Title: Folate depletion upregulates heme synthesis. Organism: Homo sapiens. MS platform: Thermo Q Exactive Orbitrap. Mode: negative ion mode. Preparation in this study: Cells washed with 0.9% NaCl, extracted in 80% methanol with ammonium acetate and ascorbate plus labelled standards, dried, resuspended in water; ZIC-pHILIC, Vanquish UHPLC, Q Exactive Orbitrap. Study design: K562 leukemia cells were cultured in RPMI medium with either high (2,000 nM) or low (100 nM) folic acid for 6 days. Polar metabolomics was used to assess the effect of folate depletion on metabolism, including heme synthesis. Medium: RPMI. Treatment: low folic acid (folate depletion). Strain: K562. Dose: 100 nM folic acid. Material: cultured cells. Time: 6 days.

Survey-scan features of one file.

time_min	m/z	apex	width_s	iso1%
7.87	172.958	9.2e4	24	-
7.87	140.012	9.1e4	13	-
7.87	310.033	8.4e4	10	-
7.87	103.999	8.1e4	28	-
7.87	616.087	7.8e4	22	-
7.89	283.012	2.4e5	16	-
7.90	327.036	6.7e5	4	11
7.90	200.020	2.5e5	9	-
7.90	299.041	2.4e5	16	-
7.90	154.014	1.6e5	20	-
7.90	88.023	1.3e5	11	-
7.90	139.015	1.2e5	17	-
7.90	385.041	1.2e5	7	-
7.90	247.093	1.2e5	12	-
7.90	86.025	8.2e4	26	-
7.90	390.068	7.5e4	28	-
7.92	259.046	8.2e5	12	14
7.92	418.062	1.6e5	14	-
7.94	259.093	8.0e5	12	12
7.94	285.073	7.5e5	13	13
7.94	322.083	2.5e5	13	-
7.94	135.024	2.4e5	11	-
7.94	165.019	2.4e5	33	-
7.94	223.057	2.1e5	13	-
7.94	301.020	2.1e5	16	15
7.94	90.971	2.0e5	37	-
7.94	334.058	1.7e5	12	28
7.94	313.067	1.2e5	13	-
7.94	316.981	9.5e4	15	-
7.94	343.031	8.5e4	17	26
7.94	110.025	7.8e4	24	-
7.94	279.091	7.7e4	13	-
7.96	400.052	3.2e5	15	23
7.98	75.009	5.9e5	15	-
7.98	117.019	4.8e5	11	-
7.98	243.062	3.2e5	14	12
7.98	132.030	2.2e5	13	-
7.98	367.048	1.3e5	16	-
7.98	299.052	1.2e5	11	-
8.01	278.088	5.6e5	16	-
8.01	239.003	5.4e5	16	-
8.01	263.040	2.9e5	30	8
8.01	238.007	1.6e5	16	-
8.01	250.056	1.3e5	10	-
8.01	171.030	1.2e5	22	-
8.01	171.041	1.2e5	28	-
8.01	218.030	1.2e5	17	-
8.01	360.057	1.2e5	15	-
8.01	101.061	1.1e5	35	-
8.01	138.019	8.7e4	28	-
8.01	261.061	8.7e4	17	-
8.01	302.051	8.6e4	17	-
8.03	231.014	1.5e5	13	-
8.03	308.079	1.1e5	12	-
8.03	329.051	9.8e4	11	-
8.05	345.074	6.5e5	7	13
8.05	232.046	5.0e5	12	12
8.05	153.019	4.9e5	13	-
8.05	246.062	4.2e5	13	12
8.05	319.030	3.8e5	19	10
8.05	318.047	3.6e5	13	18
8.05	362.073	2.6e5	16	15
8.05	253.035	2.6e5	24	9
8.05	344.078	1.7e5	6	-
8.05	170.046	1.6e5	11	-
8.05	188.056	1.5e5	11	-
8.05	346.059	1.5e5	14	-
8.05	326.051	1.3e5	23	26
8.05	323.134	1.3e5	11	-
8.05	228.015	1.2e5	9	-
8.05	160.025	1.1e5	20	-
8.05	153.030	9.0e4	9	-
8.05	214.007	8.6e4	11	-
8.05	256.046	8.2e4	9	-
8.07	258.025	1.7e5	14	-
8.07	337.089	1.3e5	11	-
8.09	260.041	7.3e5	13	9
8.09	139.004	5.5e5	11	-
8.09	143.108	3.7e5	221	-
8.09	170.052	2.8e5	11	-
8.09	236.077	2.3e5	9	-
8.09	156.030	2.0e5	15	-
8.09	359.071	1.3e5	10	22
8.09	141.031	1.1e5	22	-
8.09	204.015	1.1e5	9	-
8.09	357.030	1.1e5	12	-
8.09	241.035	1.1e5	27	-
8.12	308.067	3.8e5	12	-
8.12	171.139	2.8e5	223	-
8.12	345.046	1.1e5	6	-
8.12	343.126	9.6e4	17	-
8.12	531.062	8.0e4	13	-
8.16	279.032	5.0e5	32	-
8.16	135.017	4.5e5	6	-
8.16	99.008	4.0e5	6	-
8.16	392.997	2.1e5	6	-
8.16	286.056	1.4e5	6	-
8.16	256.236	1.3e5	6	-
8.16	508.092	1.2e5	9	-
8.19	244.009	5.6e5	9	-
8.19	279.082	2.8e5	9	-
8.19	279.028	2.7e5	21	-
8.19	323.060	2.4e5	13	-
8.19	231.051	2.3e5	6	-
8.19	278.925	1.9e5	9	-
8.19	369.021	1.6e5	6	-
8.23	99.009	7.4e5	9	-
8.23	362.036	7.1e5	5	-
8.23	293.036	4.3e5	6	-
8.23	358.041	4.1e5	17	12
8.23	72.993	3.7e5	17	-
8.23	273.025	3.5e5	8	-
8.23	295.033	2.4e5	4	-
8.25	289.020	9.2e4	11	-
8.26	269.030	5.7e5	6	-
8.26	348.057	3.7e5	11	-
8.26	392.002	3.2e5	16	-
8.26	312.036	2.8e5	6	-
8.28	309.023	8.4e5	11	-
8.28	245.030	7.8e5	9	-
8.28	471.042	4.2e5	9	-
8.28	494.095	3.4e5	9	-
8.28	430.076	2.6e5	14	-
8.28	453.031	2.6e5	9	-
8.28	437.072	2.4e5	9	-
8.28	330.046	2.3e5	9	-
8.28	346.117	2.2e5	13	-
8.28	609.087	2.2e5	13	-
8.28	587.093	1.8e5	13	27
8.28	384.057	1.8e5	9	-
8.28	403.062	1.7e5	11	-
8.28	278.069	1.6e5	30	-
8.28	346.041	1.4e5	6	-
8.28	603.070	1.4e5	15	-
8.28	371.026	1.1e5	9	-
8.28	290.052	1.0e5	9	-
8.28	288.035	7.9e4	11	-
8.30	87.009	7.4e5	19	-
8.30	248.041	5.9e5	10	-
8.30	278.041	4.6e5	9	-
8.30	279.077	4.0e5	9	-
8.30	279.177	3.8e5	17	-
8.30	332.062	2.9e5	11	-
8.30	231.015	2.8e5	6	-
8.30	446.054	2.3e5	9	-
8.33	293.036	2.3e5	4	-
8.37	279.073	5.3e5	29	-
8.37	134.996	4.5e5	6	-
8.37	309.014	2.3e5	18	-
8.37	283.012	2.1e5	4	-
8.37	278.044	1.8e5	30	-
8.37	330.066	1.7e5	13	-
8.37	493.100	1.4e5	13	-
8.37	375.093	1.2e5	6	-
8.41	194.985	3.2e5	9	-
8.41	197.808	2.9e5	21	-
8.41	278.998	1.6e5	6	-
8.41	371.062	1.3e5	6	-
8.41	226.035	1.1e5	6	-
8.44	217.035	6.8e5	13	-
8.44	278.072	3.0e5	32	-
8.44	248.046	3.0e5	18	-
8.44	299.041	2.5e5	17	-
8.44	287.039	2.2e5	6	-
8.44	262.037	2.1e5	12	-
8.44	270.025	1.9e5	15	-
8.44	310.067	1.2e5	9	-
8.44	279.005	1.2e5	14	-
8.44	277.057	1.1e5	9	-
8.44	508.091	1.1e5	6	-
8.44	331.067	1.0e5	6	-
8.48	316.067	5.5e5	15	6
8.48	263.040	4.2e5	10	-
8.48	230.030	3.0e5	14	-
8.48	192.051	2.9e5	11	-
8.48	185.009	2.5e5	13	-
8.48	396.078	2.1e5	11	-
8.48	238.072	2.0e5	9	-
8.48	229.046	2.0e5	9	-
8.48	288.035	1.9e5	4	-
8.48	308.067	1.4e5	13	-
8.48	279.173	1.3e5	11	-
8.48	283.264	1.1e5	25	-
8.48	272.973	1.1e5	6	-
8.48	375.093	1.1e5	16	-
8.48	233.154	9.6e4	6	-
8.48	225.040	8.8e4	6	-
8.48	320.062	8.2e4	4	-
8.48	230.950	8.2e4	4	-
8.48	266.804	8.1e4	6	-
8.48	250.045	8.1e4	6	-
8.48	270.797	7.9e4	6	-
8.50	260.041	2.9e5	11	-
8.50	321.083	1.6e5	12	-
8.50	443.995	1.2e5	6	-
8.50	234.025	1.0e5	6	-
8.51	290.088	7.0e5	9	13
8.51	217.083	6.9e5	11	-
8.51	318.047	5.9e5	10	-
8.51	238.007	5.3e5	7	-
8.51	285.025	5.1e5	10	-
8.51	241.059	4.5e5	7	-
8.51	365.072	3.7e5	11	-
8.51	242.030	3.7e5	11	-
8.51	193.035	3.6e5	11	-
8.51	357.030	3.5e5	14	-
8.51	194.996	3.3e5	15	-
8.51	127.003	3.0e5	11	-
8.51	130.015	2.7e5	21	-
8.51	116.035	2.6e5	11	-
8.51	236.077	2.4e5	11	-
8.51	210.040	2.4e5	15	-
8.51	184.025	2.2e5	13	-
8.51	96.922	2.2e5	6	-
8.51	423.076	2.1e5	12	-
8.51	243.057	1.5e5	6	-
8.51	426.125	1.5e5	9	-
8.51	189.051	1.5e5	11	-
8.51	198.041	1.5e5	19	-
8.51	231.062	1.4e5	11	-
8.51	304.067	1.3e5	4	-
8.51	334.057	1.3e5	6	-
8.51	238.035	1.2e5	6	-
8.51	362.073	1.2e5	14	-
8.51	285.955	1.2e5	5	-
8.51	279.087	1.1e5	15	-
8.51	287.051	1.1e5	13	-
8.51	243.062	9.8e4	6	-
8.51	237.004	9.1e4	6	-
8.51	239.019	9.0e4	11	-
8.51	246.062	8.9e4	4	-
8.51	256.009	8.8e4	4	-
8.51	495.099	8.1e4	6	-
8.51	307.080	7.7e4	6	-
8.55	275.053	8.1e5	9	19
8.55	170.009	7.1e5	15	-
8.55	232.046	6.2e5	11	-
8.55	211.025	5.5e5	28	-
8.55	88.004	5.4e5	28	-
8.55	201.040	4.6e5	17	-
8.55	170.833	4.2e5	11	-
8.55	326.065	3.9e5	7	-
8.55	161.026	3.6e5	15	-
8.55	126.019	3.1e5	13	-
8.55	168.836	3.1e5	6	-
8.55	135.013	2.9e5	11	-
8.55	101.005	2.5e5	6	-
8.55	142.014	2.4e5	11	-
8.55	228.051	2.3e5	10	-
8.55	383.027	2.2e5	9	-
8.55	169.025	2.1e5	9	-
8.55	542.099	1.9e5	17	-
8.55	174.041	1.7e5	13	-
8.55	268.800	1.6e5	7	-
8.55	256.046	1.5e5	9	-
8.55	242.067	1.4e5	8	-
8.55	337.058	1.3e5	9	-
8.55	234.062	1.3e5	6	-
8.55	330.046	1.3e5	12	-
8.55	430.140	1.3e5	13	-
8.55	316.980	1.3e5	9	-
8.55	319.007	1.2e5	6	-
8.55	279.023	1.2e5	28	-
8.55	382.030	1.2e5	6	-
8.55	431.105	1.2e5	6	-
8.55	426.067	1.1e5	6	-
8.55	279.096	9.2e4	6	-
8.55	282.025	9.1e4	6	-
8.55	360.057	9.1e4	6	-
8.55	285.073	8.9e4	11	-
8.55	323.053	8.4e4	6	-
8.55	347.073	8.4e4	4	-
8.55	374.074	8.3e4	6	-
8.55	373.078	8.3e4	6	-
8.55	299.051	8.0e4	9	-
8.55	392.084	8.0e4	6	-
8.55	264.073	7.6e4	6	-
8.57	284.040	1.4e5	16	-
8.58	379.069	6.0e5	5	13
8.58	298.057	5.8e5	25	15
8.58	467.046	5.5e5	11	32
8.58	245.030	3.6e5	10	-
8.58	243.051	3.3e5	15	-
8.58	223.046	3.2e5	10	-
8.58	218.067	3.0e5	15	-
8.58	391.032	2.4e5	9	-
8.58	279.181	2.3e5	14	-
8.58	156.030	2.1e5	26	-
8.58	241.035	2.1e5	16	-
8.58	369.013	2.1e5	10	-
8.58	160.025	2.0e5	13	-
8.58	135.040	2.0e5	11	-
8.58	300.035	1.9e5	18	-
8.58	220.046	1.9e5	11	-
8.58	253.035	1.8e5	13	-
8.58	124.988	1.8e5	50	-
8.58	467.102	1.6e5	6	-
8.58	221.030	1.5e5	6	-
8.58	346.058	1.4e5	13	-
8.58	246.057	1.4e5	14	-
8.58	342.046	1.4e5	9	-
8.58	278.999	1.3e5	6	-
8.58	289.057	1.3e5	11	-
8.58	378.072	1.2e5	6	-
8.58	327.057	1.1e5	11	-
8.58	303.035	1.1e5	14	-
8.58	279.100	1.1e5	6	-
8.58	374.037	1.0e5	12	-
8.58	408.031	8.8e4	13	-
8.58	286.029	8.6e4	4	-
8.58	297.073	8.6e4	6	-
8.58	235.121	8.5e4	31	-
8.58	271.009	8.2e4	6	-
8.58	358.031	8.1e4	4	-
8.58	266.030	7.5e4	4	-
8.60	243.014	1.7e5	13	-
8.62	315.093	2.5e5	19	-
8.62	195.811	1.9e5	11	-
8.62	135.016	1.4e5	6	-
8.62	287.038	1.3e5	9	-
8.62	259.046	1.2e5	16	-
8.62	349.039	1.1e5	5	-
8.62	257.066	1.1e5	15	-
8.62	181.014	1.1e5	37	-
8.62	375.114	1.0e5	21	-
8.66	308.099	7.2e5	15	15
8.66	183.030	1.9e5	17	-
8.66	138.019	1.8e5	32	-
8.66	194.985	1.7e5	13	-
8.66	364.118	1.5e5	4	-
8.66	199.170	1.2e5	132	-
8.66	231.051	1.1e5	10	-
8.66	475.075	7.8e4	11	-
8.68	439.148	5.9e5	11	14
8.68	378.098	5.3e5	11	17
8.69	240.014	2.2e5	18	-
8.69	141.019	1.2e5	15	-
8.69	114.056	1.2e5	47	-
8.69	278.040	9.9e4	6	-
8.69	219.070	9.0e4	11	-
8.69	200.020	9.0e4	9	-
8.69	182.009	8.6e4	15	-
8.69	420.069	7.8e4	13	-
8.71	255.014	1.1e5	16	-
8.71	334.991	1.0e5	14	-
8.73	261.061	2.8e5	12	14
8.73	370.042	2.7e5	18	-
8.73	255.233	2.6e5	270	-
8.73	326.051	2.4e5	12	-
8.73	131.035	2.3e5	39	-
8.73	166.054	2.3e5	64	-
8.73	115.076	2.0e5	619	-
8.73	331.071	1.4e5	12	-
8.73	101.061	1.1e5	400	-
8.73	139.004	1.1e5	17	-
8.73	188.056	1.0e5	15	-
8.73	123.061	9.4e4	13	-
8.73	487.072	8.2e4	17	-
8.73	270.037	7.9e4	12	-
8.73	268.959	7.9e4	9	-
8.76	267.025	8.2e5	12	13
8.76	292.072	7.5e5	12	9
8.76	196.025	4.8e5	13	-
8.76	262.074	4.1e5	11	11
8.76	357.049	2.9e5	24	10
8.76	229.035	2.9e5	29	15
8.76	319.030	2.5e5	18	13
8.76	664.119	1.9e5	11	13
8.76	207.051	1.4e5	30	-
8.76	352.077	1.3e5	13	-
8.76	78.959	1.2e5	13	-
8.76	261.077	1.2e5	6	-
8.76	134.988	1.2e5	11	-
8.76	74.025	1.2e5	11	-
8.76	365.090	1.1e5	9	-
8.76	228.015	8.8e4	22	-
8.76	163.061	8.1e4	9	-
8.76	249.109	7.7e4	6	-
8.78	392.133	3.6e5	12	16
8.78	468.104	1.1e5	9	-
8.80	302.051	2.8e5	25	-
8.80	227.019	1.8e5	11	-
8.80	391.065	1.5e5	14	5
8.80	367.048	1.4e5	29	-
8.80	254.697	1.4e5	14	-
8.80	323.060	1.2e5	18	-
8.80	152.996	1.1e5	13	-
8.80	214.036	9.6e4	37	-
8.82	382.550	3.0e5	15	26
8.84	766.112	2.5e5	13	-
8.84	226.048	2.2e5	11	-
8.84	291.035	2.1e5	39	-
8.84	244.046	2.1e5	27	-
8.84	182.993	1.7e5	13	-
8.84	328.116	1.6e5	12	-
8.84	369.084	1.4e5	9	-
8.84	516.120	1.3e5	9	-
8.84	310.114	9.5e4	16	-
8.84	422.143	8.3e4	6	-
8.84	222.062	8.0e4	13	-
